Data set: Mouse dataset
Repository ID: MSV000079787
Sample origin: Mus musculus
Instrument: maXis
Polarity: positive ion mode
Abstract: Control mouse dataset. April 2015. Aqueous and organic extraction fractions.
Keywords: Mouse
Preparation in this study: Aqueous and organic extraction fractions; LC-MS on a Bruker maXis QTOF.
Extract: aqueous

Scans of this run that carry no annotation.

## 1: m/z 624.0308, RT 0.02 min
622.0280 = 100
540.0031 = 12
477.9872 = 5
558.0144 = 4
393.9691 = 3
475.9946 = 2
624.0323 = 2
455.9865 = 2
541.0048 = 2

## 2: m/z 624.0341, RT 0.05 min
622.0282 = 100
540.0037 = 12
558.0175 = 5
477.9893 = 5
475.9928 = 3
413.9751 = 3
455.9872 = 3
393.9678 = 3
624.0295 = 3
541.0087 = 2
331.9521 = 2
415.9727 = 2

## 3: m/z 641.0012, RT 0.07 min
602.0194 = 100
603.0190 = 51
518.0042 = 37
477.9969 = 35
539.9999 = 35
582.0197 = 34
599.9974 = 30
248.0084 = 26
492.4624 = 26
587.6588 = 25
504.1060 = 24
579.9026 = 24
455.9690 = 23
524.0362 = 23
506.2438 = 23
513.9619 = 23
588.7061 = 23
630.9918 = 23
638.9802 = 23
416.7869 = 22
435.7860 = 22
490.0055 = 22

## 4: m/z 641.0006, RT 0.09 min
602.0214 = 100
517.9993 = 18
393.3611 = 17
582.0176 = 17
562.0242 = 15
507.1626 = 15
288.9902 = 15
354.8981 = 15
305.0963 = 15
520.0051 = 15
372.8997 = 14
407.2252 = 14
508.1087 = 14
310.9854 = 14
355.1756 = 14
432.9655 = 14
500.0096 = 14
563.0987 = 14
231.0698 = 14
494.4076 = 14
498.9805 = 14
309.9675 = 13

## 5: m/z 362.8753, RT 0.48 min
110.0707 = 100
129.1049 = 98
183.1461 = 80
147.1099 = 77
277.1404 = 73
226.1184 = 67
335.1690 = 63
130.0881 = 62
235.0825 = 57
190.0580 = 50
167.1189 = 49
322.1664 = 49
136.0667 = 48
207.0899 = 48
295.1738 = 46
198.1228 = 46
349.1669 = 46
165.0763 = 43
262.1256 = 43
323.1683 = 40
236.1044 = 39
252.1080 = 38

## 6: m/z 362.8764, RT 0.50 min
110.0705 = 100
277.1421 = 71
252.1092 = 59
147.1128 = 54
129.1025 = 52
165.0771 = 45
235.0826 = 44
190.0614 = 43
182.0929 = 41
334.6661 = 39
212.1371 = 39
235.1183 = 38
236.1091 = 38
112.0876 = 37
136.0585 = 35
293.1537 = 35
140.0778 = 35
348.6607 = 35
295.1744 = 35
332.1358 = 34
349.1670 = 33
226.1182 = 32

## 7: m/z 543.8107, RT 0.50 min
183.1479 = 100
365.6895 = 94
543.8099 = 80
252.1055 = 78
366.1921 = 72
260.1955 = 66
419.2115 = 54
253.1325 = 52
357.2512 = 46
308.6713 = 45
147.1113 = 44
391.1827 = 44
269.1356 = 41
235.0820 = 36
120.0819 = 36
279.1504 = 36
357.1822 = 35
414.7117 = 35
211.1440 = 35
155.0835 = 35
526.2921 = 34
343.1818 = 33

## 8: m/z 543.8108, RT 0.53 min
543.8174 = 100
365.6896 = 97
253.1320 = 78
183.1479 = 77
408.2093 = 75
308.1575 = 64
357.2471 = 60
222.1076 = 58
260.1967 = 55
130.0862 = 53
343.1822 = 52
357.6767 = 51
405.2201 = 49
110.0714 = 47
535.2990 = 47
129.1007 = 45
351.6941 = 45
252.1059 = 45
296.1388 = 44
309.1694 = 44
212.1037 = 43
147.1150 = 42

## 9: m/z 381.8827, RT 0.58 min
252.0704 = 100
110.0724 = 48
129.1010 = 46
277.1367 = 40
323.1671 = 32
137.0493 = 29
132.0791 = 28
173.0930 = 27
334.6661 = 26
115.0862 = 26
203.0500 = 25
183.1493 = 25
234.0582 = 25
187.1061 = 24
235.0842 = 24
195.1150 = 23
165.0785 = 22
254.1620 = 21
174.1284 = 21
136.0775 = 21
166.1032 = 20
293.1421 = 20

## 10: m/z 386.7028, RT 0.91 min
110.0710 = 100
188.0686 = 98
223.1542 = 84
244.1669 = 77
178.1326 = 63
147.1122 = 42
251.1498 = 41
130.0870 = 38
205.0970 = 29
138.0649 = 27
226.1546 = 26
136.0725 = 22
249.1635 = 21
195.0774 = 20
213.1210 = 20
159.0759 = 20
258.1425 = 19
201.1232 = 18
144.0676 = 17
146.0608 = 17
129.1038 = 16
324.1444 = 16

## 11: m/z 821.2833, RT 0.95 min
111.0427 = 100
622.0334 = 94
348.1018 = 75
176.0541 = 74
188.0683 = 57
250.1264 = 57
341.1325 = 54
415.1092 = 49
171.0636 = 48
444.1550 = 47
186.0532 = 42
240.0639 = 41
154.0472 = 32
203.0539 = 31
158.0426 = 30
281.1137 = 29
205.0930 = 29
402.1446 = 27
551.1771 = 27
445.1641 = 27
426.1497 = 25
435.1693 = 24

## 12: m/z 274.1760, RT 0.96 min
144.0658 = 100
161.0889 = 35
120.0785 = 21
147.1134 = 20
130.0836 = 16
175.1140 = 15
164.0737 = 15
105.0021 = 15
120.0497 = 14
146.0628 = 14
132.0991 = 13
170.0578 = 12
152.1079 = 12
110.0662 = 12
228.0304 = 11
213.1061 = 11
263.1170 = 11
136.0750 = 11
129.1005 = 11
172.1144 = 11
176.1302 = 10
226.1230 = 10

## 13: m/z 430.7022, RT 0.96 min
110.0702 = 100
223.1541 = 51
178.1328 = 47
175.1179 = 44
188.0685 = 40
201.1291 = 35
147.0793 = 32
251.1512 = 32
114.0638 = 31
181.0638 = 29
129.1012 = 29
173.1292 = 28
199.0765 = 28
296.1319 = 26
111.0766 = 24
157.1115 = 24
232.1231 = 23
159.0702 = 22
295.0900 = 22
429.1865 = 22
307.1309 = 22
237.0957 = 21

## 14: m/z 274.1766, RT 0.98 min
144.0639 = 100
161.0910 = 19
196.1671 = 19
133.0302 = 18
129.1031 = 16
162.0764 = 14
226.0392 = 12
110.0688 = 10
157.1358 = 10
192.0664 = 10
116.0675 = 9
164.0687 = 9
169.9955 = 9
136.0766 = 9
157.1065 = 9
162.0576 = 9
186.1004 = 9
107.0452 = 8
145.0648 = 8
202.0815 = 8
221.0616 = 8
178.0976 = 7

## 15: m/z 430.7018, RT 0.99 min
110.0710 = 100
173.1280 = 72
223.1533 = 48
129.1003 = 38
102.0537 = 28
251.1508 = 27
185.0964 = 26
175.1178 = 25
285.1347 = 25
116.0684 = 23
158.0918 = 22
227.0818 = 21
133.0568 = 19
254.1263 = 19
287.1434 = 19
143.1211 = 19
139.0515 = 18
310.1415 = 18
132.0736 = 18
182.0869 = 18
182.1318 = 18
203.0659 = 18

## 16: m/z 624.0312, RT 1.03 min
622.0283 = 100
540.0043 = 12
477.9884 = 5
558.0154 = 5
475.9924 = 4
393.9706 = 3
624.0331 = 3
455.9850 = 2

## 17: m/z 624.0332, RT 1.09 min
622.0282 = 100
540.0036 = 11
477.9866 = 5
558.0130 = 3
393.9696 = 3
475.9920 = 3
624.0301 = 3
455.9868 = 2
413.9763 = 2
415.9706 = 2

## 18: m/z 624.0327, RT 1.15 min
622.0288 = 100
540.0051 = 11
558.0154 = 4
477.9886 = 4
475.9922 = 3
624.0319 = 3
393.9704 = 3
455.9864 = 2

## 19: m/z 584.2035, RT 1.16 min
325.0976 = 100
231.0416 = 30
147.0599 = 26
177.0308 = 24
454.1397 = 23
129.0987 = 16
148.0639 = 15
199.0724 = 13
272.1569 = 13
558.0258 = 13
379.1122 = 12
136.0601 = 12
308.0744 = 12
149.0729 = 12
437.1565 = 11
438.1671 = 11
566.1900 = 11
232.0497 = 11
296.0746 = 11
288.0651 = 10
327.0969 = 10
257.0807 = 10

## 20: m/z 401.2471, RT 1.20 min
401.2466 = 100
175.1177 = 60
115.9585 = 46
110.0708 = 36
173.1231 = 31
282.0593 = 31
212.1035 = 27
136.0771 = 27
195.0985 = 27
246.1301 = 27
98.0572 = 25
116.0703 = 25
167.0844 = 25
226.1236 = 25
129.1009 = 24
244.1558 = 24
130.0893 = 24
341.1797 = 23
133.0981 = 23
158.0930 = 23
180.0923 = 23
171.1107 = 22

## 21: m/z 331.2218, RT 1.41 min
268.1885 = 100
130.0885 = 45
136.0743 = 42
169.0963 = 41
110.0679 = 37
120.0819 = 35
159.0877 = 31
144.0626 = 30
289.1459 = 26
156.0770 = 26
199.1086 = 26
271.1306 = 25
329.1595 = 25
173.1280 = 25
149.0661 = 25
258.1521 = 24
160.0767 = 23
255.1140 = 23
129.0975 = 23
269.1928 = 21
153.0881 = 20
259.0930 = 19

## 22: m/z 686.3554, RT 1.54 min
622.0240 = 100
623.0266 = 39
203.0987 = 33
331.1979 = 19
686.3487 = 14
213.0858 = 14
185.0891 = 13
312.1835 = 12
147.1073 = 12
496.9555 = 12
624.0349 = 12
332.1964 = 12
416.1844 = 11
477.9973 = 11
666.2659 = 10
291.0238 = 10
394.0167 = 10
542.2700 = 10
100.9909 = 10
450.1234 = 10
240.1454 = 9
119.0455 = 9

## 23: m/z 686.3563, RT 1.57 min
622.0305 = 100
623.0329 = 30
686.3554 = 29
331.1962 = 23
234.1423 = 22
300.1129 = 17
684.3270 = 16
275.1599 = 16
313.1794 = 13
257.0980 = 13
383.0758 = 13
624.0573 = 13
345.0988 = 13
515.2015 = 13
442.1866 = 12
332.1931 = 12
464.7247 = 12
566.2059 = 12
230.1149 = 12
203.0979 = 11
460.1006 = 11
540.0121 = 11

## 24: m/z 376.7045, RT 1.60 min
156.0764 = 100
110.0709 = 49
129.1006 = 42
255.1433 = 38
296.1344 = 38
205.0979 = 37
130.0620 = 30
136.0744 = 28
168.0735 = 26
212.1040 = 26
143.0818 = 25
237.1218 = 25
198.0801 = 24
120.0804 = 24
169.1378 = 23
188.0678 = 23
232.1239 = 22
280.1508 = 21
186.0852 = 20
242.1484 = 20
141.0630 = 20
182.1254 = 20

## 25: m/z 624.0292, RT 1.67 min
622.0285 = 100
540.0045 = 12
477.9885 = 4
558.0139 = 4
475.9908 = 3
455.9862 = 3
393.9699 = 2
624.0327 = 2

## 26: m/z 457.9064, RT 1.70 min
331.1965 = 100
185.0928 = 76
203.1037 = 76
140.0695 = 51
234.1432 = 47
147.1107 = 41
211.1436 = 38
119.0827 = 37
167.0830 = 36
230.1127 = 32
226.1183 = 31
231.1020 = 31
129.1008 = 29
195.0783 = 29
110.0697 = 27
147.0741 = 25
208.0588 = 24
235.1520 = 24
115.0844 = 23
323.1327 = 23
258.1032 = 23
130.0911 = 22

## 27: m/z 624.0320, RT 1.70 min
622.0280 = 100
540.0049 = 11
477.9887 = 6
558.0146 = 4
393.9688 = 4
475.9908 = 3
624.0302 = 2
455.9861 = 2

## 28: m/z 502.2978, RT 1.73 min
502.2982 = 100
355.1992 = 30
458.2608 = 27
175.1171 = 26
242.1475 = 26
300.1876 = 23
215.1022 = 22
282.0326 = 21
442.2661 = 21
215.1365 = 20
147.0724 = 20
171.1148 = 20
216.1077 = 19
294.1249 = 19
271.1768 = 19
211.1453 = 18
187.1448 = 18
230.0514 = 18
287.1274 = 17
305.1345 = 17
299.0489 = 17
282.1761 = 17

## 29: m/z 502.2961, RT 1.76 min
502.2946 = 100
175.1170 = 52
215.1009 = 32
271.1732 = 21
171.1110 = 19
129.0997 = 19
157.1304 = 17
187.1455 = 16
162.0515 = 16
347.1779 = 13
265.0999 = 13
208.0613 = 13
169.1036 = 12
156.1096 = 12
254.0689 = 12
387.1571 = 12
159.0709 = 12
215.1373 = 11
227.0719 = 11
114.0575 = 11
155.1172 = 10
158.0941 = 10

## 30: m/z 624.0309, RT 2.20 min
622.0282 = 100
540.0055 = 13
477.9876 = 6
558.0148 = 4
393.9705 = 4
624.0329 = 3
475.9930 = 3
455.9886 = 3
413.9771 = 2

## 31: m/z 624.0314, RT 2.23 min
622.0281 = 100
540.0044 = 12
558.0140 = 5
477.9882 = 5
393.9709 = 4
455.9859 = 3
413.9776 = 3
475.9916 = 2
624.0325 = 2
331.9523 = 2
415.9696 = 2

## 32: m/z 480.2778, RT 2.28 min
129.1021 = 100
136.0737 = 96
480.2755 = 46
120.0791 = 43
221.0893 = 39
112.0741 = 29
274.1411 = 28
147.0754 = 28
229.1535 = 27
157.0939 = 26
138.0642 = 26
244.1135 = 26
110.0694 = 25
207.1135 = 24
211.1148 = 24
253.1610 = 24
213.1222 = 24
214.1222 = 23
130.0922 = 23
286.1195 = 22
213.0916 = 22
436.1976 = 21

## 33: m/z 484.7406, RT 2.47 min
110.0717 = 100
372.1504 = 57
129.1024 = 40
225.0974 = 36
240.0981 = 36
166.0597 = 33
482.2314 = 32
354.1381 = 30
373.1447 = 29
215.1402 = 28
342.1219 = 28
168.0718 = 28
129.0660 = 27
480.2524 = 27
186.0859 = 26
221.1044 = 26
235.0912 = 26
221.1283 = 26
283.1308 = 25
212.1020 = 25
197.1239 = 24
323.1217 = 24

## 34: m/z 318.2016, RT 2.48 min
159.1117 = 100
173.1257 = 50
114.0911 = 38
129.0995 = 24
110.0728 = 23
181.1002 = 21
130.0849 = 17
268.1080 = 17
96.0789 = 16
160.1131 = 16
187.1058 = 16
191.0747 = 16
226.2040 = 15
112.0838 = 14
196.1116 = 14
156.0774 = 14
176.1219 = 14
240.0993 = 14
199.1057 = 13
120.0800 = 13
225.0961 = 12
302.1298 = 12

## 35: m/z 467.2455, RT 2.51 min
467.2516 = 100
362.2050 = 28
318.2115 = 26
110.0714 = 24
129.1028 = 20
192.0743 = 19
185.0918 = 17
209.1026 = 16
415.1445 = 16
201.1177 = 15
251.1482 = 15
158.0915 = 15
136.0747 = 15
262.1505 = 15
120.0798 = 14
143.1134 = 14
227.0997 = 14
395.1848 = 14
187.0721 = 14
252.1670 = 14
175.1195 = 13
127.0378 = 13

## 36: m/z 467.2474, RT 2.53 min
467.2476 = 100
362.2050 = 16
129.1009 = 14
318.2141 = 9
136.0777 = 9
425.2376 = 9
110.0700 = 8
320.2032 = 8
139.0839 = 7
363.2163 = 7
141.1035 = 7
244.1592 = 7
364.2184 = 7
191.1144 = 6
199.1042 = 6
172.0941 = 6
130.0872 = 6
175.1150 = 6
185.0935 = 6
191.0829 = 5
230.1100 = 5
337.2533 = 5

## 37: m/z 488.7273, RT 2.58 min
120.0800 = 100
343.2076 = 31
255.1450 = 29
272.1714 = 20
177.1016 = 18
175.1190 = 16
276.1336 = 15
458.2343 = 12
191.1173 = 11
121.0835 = 9
173.0545 = 9
288.0828 = 8
359.1203 = 6
158.0916 = 6
169.0960 = 6
326.1796 = 6
129.0628 = 6
205.0957 = 5
140.0814 = 5
212.1386 = 5
101.0706 = 5
216.0977 = 5

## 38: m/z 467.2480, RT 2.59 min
467.2487 = 100
362.2083 = 41
227.1016 = 29
195.0757 = 24
155.0815 = 23
110.0700 = 22
129.1029 = 21
423.2526 = 20
141.1023 = 20
155.1207 = 17
127.0853 = 16
181.0573 = 16
352.1571 = 16
175.1161 = 15
213.0872 = 15
363.2050 = 14
173.0932 = 14
143.0840 = 14
147.1148 = 14
318.2165 = 13
167.0451 = 13
120.0800 = 13

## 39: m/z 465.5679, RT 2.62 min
129.1017 = 100
155.0802 = 100
201.1218 = 73
110.0727 = 72
127.0852 = 71
227.1013 = 70
244.1629 = 69
199.1066 = 62
159.1127 = 59
284.1240 = 54
203.1156 = 52
362.2027 = 51
414.2346 = 48
167.0810 = 46
240.1347 = 46
141.1006 = 43
112.0860 = 40
299.1834 = 40
129.0630 = 40
241.0785 = 39
185.0944 = 39
195.0819 = 37

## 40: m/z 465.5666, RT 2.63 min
127.0854 = 100
155.0792 = 74
284.1207 = 68
227.1043 = 67
169.0965 = 63
129.1014 = 59
244.1662 = 57
201.1208 = 53
213.0868 = 50
141.1029 = 48
362.2083 = 48
195.0755 = 48
110.0700 = 47
167.0808 = 43
136.0730 = 42
102.0532 = 39
203.1060 = 37
240.1304 = 37
241.0799 = 36
396.2328 = 36
185.0919 = 35
138.0926 = 34

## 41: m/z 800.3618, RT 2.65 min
201.1231 = 100
229.1179 = 81
301.1508 = 44
129.1017 = 37
798.3780 = 27
457.2099 = 27
169.0963 = 24
701.3293 = 23
330.1620 = 23
242.1496 = 22
204.0847 = 20
800.3605 = 20
259.0884 = 20
499.7015 = 19
561.2402 = 19
312.1155 = 19
647.1821 = 19
175.1197 = 19
358.1681 = 18
543.1745 = 18
657.3043 = 18
704.8018 = 18

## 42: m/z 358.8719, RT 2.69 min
175.1183 = 100
129.1008 = 72
288.2055 = 53
110.0710 = 51
304.1741 = 51
217.1310 = 50
120.0792 = 50
276.1813 = 50
136.0741 = 45
259.1550 = 45
271.1733 = 44
314.1264 = 40
167.0862 = 38
356.1970 = 37
240.1333 = 35
130.0867 = 34
158.0918 = 32
116.0736 = 30
157.1047 = 30
216.0952 = 30
115.0813 = 30
112.0851 = 29

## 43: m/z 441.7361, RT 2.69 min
110.0702 = 100
251.1489 = 66
350.2167 = 62
209.1407 = 40
120.0790 = 39
352.1604 = 37
237.1337 = 27
171.0738 = 24
191.1025 = 23
129.1005 = 23
185.0888 = 22
136.0755 = 22
201.0872 = 21
369.1832 = 21
234.1200 = 21
351.2206 = 21
259.0952 = 19
175.1195 = 18
217.0831 = 17
246.1742 = 17
212.1035 = 16
374.6946 = 16

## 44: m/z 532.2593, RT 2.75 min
227.1011 = 100
320.1981 = 83
102.0547 = 82
129.1013 = 76
141.1025 = 75
173.0906 = 73
110.0704 = 67
240.1322 = 66
326.1697 = 65
173.1267 = 58
471.3033 = 57
155.0821 = 55
320.6988 = 53
127.0829 = 52
201.1193 = 51
185.0872 = 51
284.1233 = 50
213.0874 = 50
379.2063 = 48
187.1078 = 44
197.1310 = 44
201.0860 = 43

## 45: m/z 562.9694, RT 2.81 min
188.1024 = 100
129.1007 = 72
216.0972 = 69
175.1201 = 54
198.0872 = 49
171.1128 = 39
329.1862 = 36
230.1472 = 35
199.1077 = 33
560.3068 = 31
129.0650 = 30
187.1425 = 28
171.0763 = 28
213.1285 = 27
136.0736 = 27
327.2036 = 26
240.1341 = 24
215.1355 = 24
231.0986 = 23
561.3145 = 23
303.2122 = 22
272.1176 = 21

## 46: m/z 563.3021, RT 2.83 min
129.1022 = 100
175.1148 = 59
216.0999 = 46
188.1022 = 45
189.0844 = 36
257.1606 = 36
187.0696 = 34
201.1230 = 28
230.1476 = 28
120.0782 = 27
172.0684 = 25
228.0967 = 24
385.1756 = 24
457.2129 = 24
126.0521 = 23
110.0691 = 23
147.0738 = 23
171.1129 = 23
300.1252 = 22
185.0943 = 22
171.0744 = 21
249.1177 = 21

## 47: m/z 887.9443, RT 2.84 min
887.9434 = 100
831.4195 = 29
886.3771 = 28
885.3760 = 25
101.0701 = 21
216.0990 = 20
426.2696 = 18
211.1429 = 17
313.1828 = 17
867.3787 = 16
287.1371 = 16
473.2055 = 16
200.0999 = 16
258.1090 = 16
183.1476 = 15
656.3679 = 15
377.1482 = 15
343.1497 = 14
529.2223 = 13
129.0992 = 13
496.2596 = 13
555.3161 = 13

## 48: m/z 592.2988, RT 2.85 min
129.1010 = 100
110.0686 = 94
285.1510 = 69
590.2540 = 59
199.0699 = 55
186.0885 = 46
590.3083 = 45
185.0913 = 43
183.1469 = 42
167.0813 = 38
216.1339 = 38
304.1482 = 37
139.0876 = 36
213.1221 = 36
303.1419 = 34
164.0588 = 33
102.0541 = 32
213.0884 = 32
217.1350 = 31
147.1097 = 30
515.2652 = 30
368.1759 = 29

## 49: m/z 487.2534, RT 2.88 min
303.0987 = 100
129.1021 = 91
146.0614 = 78
275.2085 = 75
174.0592 = 72
227.1030 = 72
199.1092 = 64
173.0930 = 53
147.1126 = 46
102.0523 = 45
355.1978 = 43
240.1318 = 41
143.1170 = 40
440.2608 = 39
181.0567 = 37
215.1386 = 37
175.1213 = 36
187.0727 = 35
185.0887 = 35
169.1319 = 33
155.0810 = 33
173.1275 = 33

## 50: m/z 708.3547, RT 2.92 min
129.1015 = 100
240.1343 = 35
217.0800 = 34
183.1484 = 32
215.1379 = 31
585.3097 = 29
313.1860 = 29
187.0720 = 25
480.7437 = 25
323.1738 = 22
708.3605 = 21
571.3141 = 20
185.0919 = 20
424.2211 = 20
496.2543 = 20
369.1768 = 20
258.1073 = 19
442.2340 = 19
195.1152 = 19
471.7280 = 19
231.0982 = 18
571.8129 = 18

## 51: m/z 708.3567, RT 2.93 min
129.1019 = 100
480.2431 = 34
183.1477 = 32
585.3120 = 27
187.0720 = 27
187.1434 = 24
258.1077 = 24
240.1339 = 22
442.2313 = 21
217.0786 = 20
571.3103 = 19
216.1350 = 17
585.8080 = 16
656.3632 = 15
529.2654 = 14
471.2286 = 12
553.2634 = 12
480.7444 = 12
106.0504 = 12
212.1046 = 12
472.2303 = 11
491.2135 = 11

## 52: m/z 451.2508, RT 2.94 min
136.0750 = 100
129.1017 = 78
237.1231 = 63
192.0999 = 23
240.1349 = 19
147.1123 = 19
235.1422 = 18
137.0776 = 15
187.1065 = 15
201.1242 = 14
215.1017 = 13
130.0861 = 12
217.0812 = 11
245.0793 = 11
141.0660 = 11
344.1458 = 11
174.0908 = 11
265.1187 = 10
217.1084 = 10
110.0706 = 10
193.1010 = 10
357.2146 = 9

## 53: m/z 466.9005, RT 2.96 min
229.1543 = 100
129.1015 = 71
110.0699 = 56
161.0927 = 34
189.0854 = 32
253.0920 = 27
235.0832 = 24
217.0817 = 20
136.0748 = 19
116.0686 = 19
171.0751 = 19
350.1083 = 18
323.1479 = 16
183.1483 = 16
367.1362 = 16
252.1085 = 16
143.0798 = 15
120.0793 = 15
406.1818 = 14
173.1269 = 13
230.1580 = 12
153.0704 = 11

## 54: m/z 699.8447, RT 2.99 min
229.1540 = 100
129.1028 = 34
699.8529 = 21
230.1575 = 20
288.1243 = 15
183.1483 = 12
300.1176 = 12
110.0712 = 12
666.2919 = 11
182.0881 = 11
253.0891 = 11
281.1290 = 10
371.1644 = 10
299.1367 = 10
641.9745 = 10
116.0680 = 10
147.1096 = 10
115.0494 = 9
222.1220 = 9
370.1767 = 9
324.1670 = 9
175.1209 = 9

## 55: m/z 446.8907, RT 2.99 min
110.0703 = 100
136.0749 = 88
129.1019 = 83
156.0754 = 82
120.0793 = 82
183.1477 = 52
147.0759 = 52
147.1120 = 48
155.0824 = 47
175.1164 = 45
233.1361 = 40
130.0528 = 39
157.1344 = 38
153.0658 = 37
115.0854 = 37
367.2091 = 36
181.0621 = 36
320.1537 = 35
226.1162 = 32
268.1278 = 32
167.0437 = 30
239.1134 = 30

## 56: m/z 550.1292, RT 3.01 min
136.0611 = 100
250.0917 = 22
173.0735 = 16
97.0273 = 10
378.0611 = 9
137.0623 = 7
209.0134 = 6
129.1025 = 5
159.0587 = 4
132.0460 = 3
243.0083 = 3
125.0685 = 3
169.0939 = 3
115.0297 = 3
174.0747 = 3
223.1052 = 2
303.0811 = 2
548.2661 = 2
187.0342 = 2
175.1145 = 2
211.0291 = 2
252.0091 = 2

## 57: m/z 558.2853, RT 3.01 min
129.1014 = 100
203.1017 = 61
213.0860 = 46
240.1331 = 45
230.1143 = 45
231.0976 = 44
258.1458 = 43
258.1060 = 40
183.1492 = 38
241.0805 = 37
387.1888 = 37
313.1865 = 32
129.0651 = 32
185.0921 = 31
533.2551 = 29
215.1366 = 28
195.0763 = 28
157.0962 = 28
102.0545 = 27
327.1631 = 27
240.0983 = 27
167.0795 = 26

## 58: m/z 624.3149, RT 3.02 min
622.0285 = 100
540.0059 = 15
477.9894 = 5
558.0143 = 5
475.9921 = 4
541.0073 = 3
455.9852 = 3
393.9697 = 3
183.1475 = 2
415.9731 = 2

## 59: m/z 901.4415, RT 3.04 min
901.4455 = 100
831.3795 = 32
231.0983 = 29
203.1017 = 26
313.1866 = 23
830.9044 = 16
258.1073 = 16
831.9016 = 12
230.1115 = 12
589.2486 = 12
832.3825 = 12
240.1360 = 12
442.2258 = 10
187.0717 = 10
129.1017 = 10
464.7168 = 9
460.2014 = 9
332.1462 = 9
465.2188 = 9
866.1022 = 9
507.2604 = 8
896.0966 = 8

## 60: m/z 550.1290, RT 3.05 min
136.0614 = 100
129.1016 = 30
203.1027 = 22
250.0939 = 20
217.0845 = 20
173.0712 = 20
183.1467 = 19
110.0705 = 18
97.0281 = 18
155.0798 = 16
171.0780 = 14
482.2392 = 14
245.1115 = 14
230.1145 = 14
378.0611 = 14
201.1239 = 13
198.1200 = 13
341.1553 = 13
215.1360 = 13
231.1005 = 13
213.0871 = 13
195.0777 = 12
